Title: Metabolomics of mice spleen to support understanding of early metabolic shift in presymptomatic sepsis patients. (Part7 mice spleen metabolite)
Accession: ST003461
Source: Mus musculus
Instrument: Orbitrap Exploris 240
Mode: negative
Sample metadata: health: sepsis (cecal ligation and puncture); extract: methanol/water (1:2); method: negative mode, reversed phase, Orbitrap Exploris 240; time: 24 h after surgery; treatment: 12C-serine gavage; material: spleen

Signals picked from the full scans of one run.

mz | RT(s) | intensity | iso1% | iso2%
102.934 | 690 | 8.7e4 | - | -
624.754 | 690 | 3.8e4 | - | -
616.769 | 690 | 3.7e4 | - | -
225.799 | 691 | 4.0e4 | - | -
136.906 | 692 | 3.9e4 | - | -
236.920 | 692 | 4.0e4 | - | -
114.949 | 692 | 3.9e4 | - | -
256.921 | 692 | 3.8e4 | - | -
271.228 | 694 | 4.1e4 | - | -
162.934 | 695 | 3.7e4 | - | -
228.897 | 696 | 4.0e4 | - | -
251.915 | 696 | 3.6e4 | - | -
134.895 | 696 | 1.2e5 | - | -
219.951 | 696 | 1.1e5 | - | -
259.872 | 696 | 5.6e4 | - | -
357.922 | 696 | 4.4e4 | - | -
284.878 | 696 | 4.3e4 | - | -
385.163 | 696 | 3.9e4 | - | -
544.819 | 698 | 4.5e4 | - | -
224.909 | 698 | 4.1e4 | - | -
171.947 | 698 | 3.9e4 | - | -
149.004 | 698 | 3.8e4 | - | -
130.984 | 698 | 3.6e4 | - | -
524.775 | 699 | 5.3e4 | - | -
146.884 | 699 | 4.2e4 | - | -
212.921 | 700 | 6.1e4 | - | -
274.859 | 700 | 5.6e4 | - | -
294.869 | 700 | 5.3e4 | - | -
142.929 | 700 | 4.0e4 | - | -
339.233 | 700 | 7.1e4 | - | -
679.705 | 700 | 4.1e4 | - | -
86.947 | 701 | 4.8e4 | - | -
199.887 | 702 | 4.5e4 | - | -
155.897 | 702 | 3.7e4 | - | -
530.792 | 702 | 4.5e4 | - | -
598.854 | 702 | 4.2e4 | - | -
206.855 | 702 | 3.7e4 | - | -
517.779 | 702 | 3.7e4 | - | -
308.864 | 703 | 4.1e4 | - | -
327.906 | 703 | 3.9e4 | - | -
617.767 | 704 | 3.7e4 | - | -
680.058 | 706 | 9.8e4 | - | -
670.029 | 706 | 7.2e4 | 56 | 64
681.059 | 706 | 7.0e4 | 68 | -
290.890 | 706 | 3.7e4 | - | -
98.939 | 706 | 1.6e5 | - | -
200.859 | 706 | 1.3e5 | - | -
241.914 | 706 | 1.1e5 | - | -
174.952 | 706 | 5.2e4 | - | -
201.867 | 706 | 5.0e4 | - | -
561.865 | 706 | 4.9e4 | - | -
271.874 | 706 | 4.7e4 | - | -
527.808 | 706 | 4.6e4 | - | -
136.892 | 706 | 3.9e4 | - | -
306.925 | 706 | 3.7e4 | - | -
131.944 | 706 | 3.6e4 | - | -
175.962 | 707 | 6.6e4 | - | -
104.929 | 707 | 4.3e4 | - | -
624.707 | 707 | 3.9e4 | - | -
266.896 | 708 | 4.5e4 | - | -
102.934 | 709 | 9.4e4 | - | -
489.826 | 709 | 4.3e4 | - | -
474.781 | 709 | 3.6e4 | - | -
288.936 | 710 | 4.2e4 | - | -
223.901 | 710 | 1.5e5 | - | -
176.949 | 711 | 4.0e4 | - | -
452.923 | 711 | 3.9e4 | - | -
219.951 | 712 | 1.3e5 | - | -
114.949 | 712 | 4.0e4 | - | -
321.872 | 712 | 3.7e4 | - | -
285.853 | 714 | 3.9e4 | - | -
462.878 | 714 | 7.8e4 | - | -
209.919 | 716 | 3.7e4 | - | -
259.872 | 716 | 4.4e4 | - | -
292.883 | 716 | 4.3e4 | - | -
262.858 | 716 | 4.1e4 | - | -
426.829 | 716 | 3.8e4 | - | -
284.878 | 716 | 3.7e4 | - | -
136.892 | 716 | 3.7e4 | - | -
201.867 | 716 | 3.7e4 | - | -
357.922 | 717 | 4.6e4 | - | -
184.890 | 717 | 3.7e4 | - | -
104.929 | 718 | 4.2e4 | - | -
159.887 | 718 | 3.8e4 | - | -
778.711 | 718 | 4.0e4 | - | -
535.807 | 718 | 3.9e4 | - | -
365.884 | 719 | 4.1e4 | - | -
350.858 | 719 | 4.1e4 | - | -
274.960 | 719 | 4.0e4 | - | -
191.946 | 720 | 4.2e4 | - | -
224.909 | 720 | 3.9e4 | - | -
463.890 | 720 | 3.6e4 | - | -
611.718 | 721 | 3.9e4 | - | -
147.935 | 721 | 3.7e4 | - | -
219.951 | 721 | 1.3e5 | - | -
89.941 | 721 | 4.5e4 | - | -
178.904 | 721 | 3.9e4 | - | -
468.816 | 721 | 3.7e4 | - | -
356.130 | 722 | 5.4e4 | - | -
624.755 | 722 | 4.4e4 | - | -
186.934 | 722 | 4.2e4 | - | -
165.844 | 723 | 5.1e4 | - | -
250.884 | 723 | 4.1e4 | - | -
165.894 | 723 | 4.0e4 | - | -
260.902 | 723 | 3.8e4 | - | -
328.891 | 723 | 3.6e4 | - | -
519.779 | 723 | 3.8e4 | - | -
181.907 | 723 | 3.7e4 | - | -
246.908 | 723 | 3.6e4 | - | -
390.872 | 724 | 4.6e4 | - | -
591.763 | 724 | 3.9e4 | - | -
228.897 | 724 | 3.9e4 | - | -
464.803 | 724 | 3.8e4 | - | -
309.857 | 725 | 4.0e4 | - | -
367.877 | 725 | 3.7e4 | - | -
738.767 | 725 | 5.3e4 | - | -
579.811 | 725 | 4.2e4 | - | -
102.933 | 726 | 7.0e4 | - | -
188.888 | 726 | 4.7e4 | - | -
672.780 | 726 | 4.3e4 | - | -
304.915 | 727 | 4.7e4 | - | -
223.901 | 727 | 1.4e5 | - | -
156.895 | 727 | 5.0e4 | - | -
187.889 | 728 | 4.6e4 | - | -
793.690 | 728 | 4.5e4 | - | -
550.800 | 728 | 4.0e4 | - | -
117.000 | 728 | 3.8e4 | - | -
483.792 | 729 | 4.5e4 | - | -
480.811 | 729 | 4.5e4 | - | -
325.907 | 729 | 3.6e4 | - | -
184.890 | 730 | 4.4e4 | - | -
155.897 | 730 | 3.8e4 | - | -
284.878 | 731 | 5.0e4 | - | -
259.872 | 731 | 4.8e4 | - | -
202.929 | 731 | 4.2e4 | - | -
173.876 | 731 | 4.0e4 | - | -
385.163 | 731 | 4.0e4 | - | -
172.894 | 731 | 4.5e4 | - | -
209.919 | 731 | 3.7e4 | - | -
102.933 | 732 | 7.0e4 | - | -
597.790 | 732 | 4.3e4 | - | -
598.854 | 732 | 4.0e4 | - | -
131.944 | 733 | 4.2e4 | - | -
417.849 | 734 | 4.4e4 | - | -
102.934 | 735 | 7.6e4 | - | -
176.949 | 735 | 4.2e4 | - | -
187.097 | 735 | 3.7e4 | - | -
218.952 | 736 | 4.1e4 | - | -
330.899 | 736 | 4.1e4 | - | -
231.871 | 736 | 4.0e4 | - | -
201.867 | 737 | 5.7e4 | - | -
312.837 | 737 | 5.7e4 | - | -
576.863 | 737 | 5.1e4 | - | -
124.891 | 737 | 4.9e4 | - | -
166.994 | 737 | 4.5e4 | - | -
372.901 | 737 | 4.2e4 | - | -
327.831 | 737 | 3.7e4 | - | -
517.779 | 737 | 3.6e4 | - | -
233.890 | 738 | 4.0e4 | - | -
778.711 | 739 | 4.8e4 | - | -
458.862 | 739 | 5.8e4 | - | -
274.960 | 741 | 4.5e4 | - | -
154.974 | 741 | 4.2e4 | - | -
414.851 | 741 | 4.2e4 | - | -
266.896 | 742 | 4.7e4 | - | -
486.787 | 742 | 5.1e4 | - | -
582.881 | 742 | 3.9e4 | - | -
212.921 | 743 | 5.9e4 | - | -
518.831 | 743 | 4.4e4 | - | -
182.902 | 743 | 4.4e4 | - | -
579.810 | 743 | 4.0e4 | - | -
138.899 | 743 | 4.0e4 | - | -
393.894 | 744 | 5.4e4 | - | -
463.890 | 744 | 3.8e4 | - | -
778.711 | 744 | 3.7e4 | - | -
535.807 | 744 | 3.7e4 | - | -
474.193 | 744 | 8.3e4 | - | -
454.135 | 744 | 6.6e4 | - | -
524.775 | 744 | 5.0e4 | - | -
464.164 | 745 | 8.6e4 | - | -
257.920 | 745 | 4.2e4 | - | -
456.132 | 745 | 4.2e4 | - | -
134.895 | 746 | 1.3e5 | - | -
127.942 | 746 | 7.0e4 | - | -
174.926 | 746 | 6.4e4 | - | -
235.827 | 746 | 5.2e4 | - | -
142.929 | 746 | 5.1e4 | - | -
165.894 | 746 | 5.0e4 | - | -
114.949 | 746 | 4.8e4 | - | -
201.867 | 746 | 4.7e4 | - | -
385.164 | 746 | 4.6e4 | - | -
260.902 | 746 | 4.3e4 | - | -
259.872 | 746 | 4.3e4 | - | -
654.721 | 746 | 4.2e4 | - | -
397.138 | 746 | 3.9e4 | - | -
128.871 | 746 | 3.8e4 | - | -
199.851 | 746 | 3.7e4 | - | -
302.874 | 747 | 4.5e4 | - | -
102.934 | 748 | 8.9e4 | - | -
390.873 | 748 | 4.4e4 | - | -
181.907 | 748 | 4.0e4 | - | -
384.874 | 748 | 3.8e4 | - | -
244.884 | 748 | 3.7e4 | - | -
451.808 | 748 | 4.0e4 | - | -
407.879 | 748 | 3.8e4 | - | -
156.895 | 749 | 4.2e4 | - | -
276.896 | 749 | 3.7e4 | - | -
186.934 | 750 | 4.0e4 | - | -
157.863 | 750 | 4.5e4 | - | -
159.887 | 750 | 3.6e4 | - | -
519.778 | 751 | 3.7e4 | - | -
178.961 | 752 | 3.8e4 | - | -
624.754 | 752 | 4.5e4 | - | -
133.904 | 752 | 4.2e4 | - | -
417.848 | 752 | 4.0e4 | - | -
616.767 | 753 | 3.7e4 | - | -
223.902 | 754 | 1.4e5 | - | -
288.937 | 754 | 4.1e4 | - | -
464.803 | 754 | 3.9e4 | - | -
342.854 | 754 | 3.8e4 | - | -
367.877 | 754 | 3.7e4 | - | -
147.935 | 755 | 4.4e4 | - | -
114.949 | 755 | 3.9e4 | - | -
478.777 | 756 | 5.4e4 | - | -
176.949 | 757 | 3.7e4 | - | -
149.004 | 758 | 4.5e4 | - | -
102.934 | 758 | 8.5e4 | - | -
147.939 | 758 | 3.8e4 | - | -
452.923 | 759 | 4.2e4 | - | -
556.720 | 760 | 4.1e4 | - | -
641.777 | 760 | 3.7e4 | - | -
223.901 | 760 | 1.2e5 | - | -
278.890 | 760 | 4.0e4 | - | -
325.907 | 760 | 3.9e4 | - | -
793.691 | 761 | 5.0e4 | - | -
335.881 | 761 | 3.8e4 | - | -
462.878 | 761 | 6.1e4 | - | -
216.870 | 762 | 4.2e4 | - | -
518.831 | 763 | 4.2e4 | - | -
297.925 | 763 | 3.9e4 | - | -
463.890 | 763 | 3.7e4 | - | -
474.781 | 763 | 3.7e4 | - | -
192.890 | 763 | 4.0e4 | - | -
390.873 | 764 | 4.1e4 | - | -
262.858 | 764 | 4.0e4 | - | -
507.876 | 765 | 4.0e4 | - | -
754.741 | 765 | 4.5e4 | - | -
251.938 | 766 | 3.8e4 | - | -
165.894 | 767 | 3.7e4 | - | -
790.696 | 767 | 3.7e4 | - | -
318.798 | 767 | 3.6e4 | - | -
294.880 | 767 | 4.1e4 | - | -
191.946 | 767 | 3.9e4 | - | -
251.915 | 769 | 4.1e4 | - | -
679.705 | 769 | 3.6e4 | - | -
654.806 | 769 | 4.7e4 | - | -
266.896 | 769 | 4.2e4 | - | -
146.884 | 770 | 4.7e4 | - | -
385.163 | 771 | 4.6e4 | - | -
365.884 | 771 | 4.2e4 | - | -
259.872 | 771 | 4.1e4 | - | -
114.949 | 771 | 3.9e4 | - | -
164.836 | 771 | 4.8e4 | - | -
372.901 | 771 | 4.4e4 | - | -
224.909 | 771 | 3.7e4 | - | -
285.853 | 771 | 3.6e4 | - | -
426.829 | 772 | 4.2e4 | - | -
206.855 | 772 | 3.8e4 | - | -
597.790 | 772 | 3.7e4 | - | -
223.902 | 773 | 1.4e5 | - | -
219.951 | 773 | 1.3e5 | - | -
102.934 | 773 | 7.6e4 | - | -
218.952 | 773 | 4.4e4 | - | -
212.921 | 776 | 5.6e4 | - | -
611.718 | 777 | 4.3e4 | - | -
437.814 | 777 | 4.2e4 | - | -
343.893 | 777 | 3.8e4 | - | -
162.934 | 777 | 4.6e4 | - | -
340.203 | 777 | 3.6e4 | - | -
171.947 | 779 | 4.5e4 | - | -
155.897 | 779 | 4.2e4 | - | -
525.771 | 779 | 3.7e4 | - | -
102.934 | 779 | 8.3e4 | - | -
193.839 | 779 | 3.7e4 | - | -
231.871 | 780 | 4.3e4 | - | -
266.896 | 780 | 4.2e4 | - | -
189.940 | 780 | 4.1e4 | - | -
501.154 | 780 | 4.0e4 | - | -
384.874 | 780 | 3.9e4 | - | -
474.192 | 781 | 2.3e5 | 25 | -
487.170 | 781 | 9.7e4 | - | -
490.111 | 781 | 7.0e4 | - | -
526.137 | 781 | 6.7e4 | 48 | 92
546.195 | 781 | 5.4e4 | - | -
492.109 | 781 | 4.9e4 | - | -
398.887 | 781 | 4.0e4 | - | -
477.141 | 781 | 1.6e5 | 29 | 42
766.054 | 781 | 1.4e5 | 32 | 27
620.123 | 781 | 6.6e4 | - | -
429.266 | 781 | 6.3e4 | - | -
458.129 | 781 | 6.2e4 | - | -
532.151 | 781 | 5.2e4 | - | -
508.171 | 781 | 4.5e4 | - | -
582.881 | 781 | 4.4e4 | - | -
327.831 | 781 | 4.3e4 | - | -
758.024 | 781 | 4.0e4 | - | -
536.166 | 782 | 9.7e4 | 41 | 37
756.025 | 782 | 6.4e4 | - | -
191.932 | 782 | 5.6e4 | - | -
542.180 | 782 | 5.2e4 | - | -
517.241 | 782 | 4.3e4 | - | -
101.981 | 782 | 3.8e4 | - | -
233.890 | 783 | 4.2e4 | - | -
134.875 | 783 | 4.0e4 | - | -
462.878 | 784 | 7.8e4 | - | -
200.859 | 786 | 1.2e5 | - | -
312.836 | 786 | 6.3e4 | - | -
86.947 | 786 | 5.4e4 | - | -
165.894 | 786 | 5.2e4 | - | -
201.866 | 786 | 4.3e4 | - | -
235.827 | 786 | 3.9e4 | - | -
619.767 | 787 | 4.5e4 | - | -
174.952 | 787 | 4.3e4 | - | -
186.934 | 787 | 3.9e4 | - | -
778.711 | 788 | 3.8e4 | - | -
102.934 | 788 | 8.3e4 | - | -
657.716 | 788 | 3.9e4 | - | -
518.831 | 789 | 4.2e4 | - | -
294.880 | 790 | 4.4e4 | - | -
256.868 | 790 | 4.1e4 | - | -
246.908 | 790 | 3.7e4 | - | -
204.018 | 791 | 5.0e4 | - | -
284.878 | 791 | 3.7e4 | - | -
561.865 | 792 | 3.9e4 | - | -
349.867 | 793 | 5.4e4 | - | -
519.778 | 794 | 4.0e4 | - | -
216.870 | 795 | 5.2e4 | - | -
146.884 | 795 | 4.1e4 | - | -
437.814 | 795 | 4.0e4 | - | -
557.871 | 795 | 4.0e4 | - | -
404.954 | 796 | 4.1e4 | - | -
259.872 | 796 | 6.2e4 | - | -
312.836 | 796 | 5.5e4 | - | -
306.908 | 796 | 4.1e4 | - | -
418.846 | 796 | 4.0e4 | - | -
223.902 | 797 | 1.6e5 | - | -
219.951 | 797 | 1.2e5 | - | -
199.899 | 797 | 5.2e4 | - | -
285.853 | 797 | 4.9e4 | - | -
155.897 | 797 | 4.4e4 | - | -
181.907 | 797 | 3.9e4 | - | -
266.896 | 798 | 4.1e4 | - | -
372.901 | 798 | 4.0e4 | - | -
349.903 | 798 | 5.0e4 | - | -
166.994 | 798 | 3.6e4 | - | -
102.934 | 799 | 9.2e4 | - | -
342.854 | 799 | 4.3e4 | - | -
203.074 | 799 | 3.7e4 | - | -
191.843 | 800 | 4.6e4 | - | -
327.831 | 800 | 3.9e4 | - | -
328.891 | 800 | 3.7e4 | - | -
294.870 | 800 | 5.0e4 | - | -
206.855 | 800 | 4.2e4 | - | -
556.720 | 800 | 4.1e4 | - | -
251.915 | 801 | 4.2e4 | - | -
244.884 | 801 | 3.9e4 | - | -
224.908 | 802 | 4.2e4 | - | -
541.824 | 802 | 3.7e4 | - | -
754.740 | 804 | 4.1e4 | - | -
320.834 | 804 | 3.8e4 | - | -
790.696 | 804 | 3.7e4 | - | -
181.907 | 805 | 3.7e4 | - | -
550.799 | 806 | 4.2e4 | - | -
748.725 | 806 | 4.3e4 | - | -
86.947 | 806 | 3.6e4 | - | -
778.711 | 807 | 3.9e4 | - | -
511.829 | 807 | 9.6e4 | - | -
218.952 | 807 | 4.6e4 | - | -
308.864 | 807 | 4.3e4 | - | -
597.790 | 807 | 4.2e4 | - | -
451.808 | 807 | 3.6e4 | - | -
672.780 | 808 | 4.2e4 | - | -
519.778 | 808 | 4.1e4 | - | -
231.871 | 809 | 4.6e4 | - | -
365.884 | 809 | 4.3e4 | - | -
489.826 | 810 | 5.5e4 | - | -
561.866 | 810 | 3.9e4 | - | -
262.858 | 810 | 3.8e4 | - | -
102.934 | 811 | 8.3e4 | - | -
201.867 | 811 | 4.9e4 | - | -
199.851 | 811 | 4.7e4 | - | -
259.872 | 811 | 4.5e4 | - | -
235.827 | 811 | 4.4e4 | - | -
265.148 | 811 | 4.6e4 | - | -
452.923 | 812 | 4.3e4 | - | -
507.876 | 812 | 4.0e4 | - | -
154.974 | 813 | 4.1e4 | - | -
142.929 | 814 | 4.4e4 | - | -
464.803 | 814 | 3.8e4 | - | -
289.895 | 815 | 5.0e4 | - | -
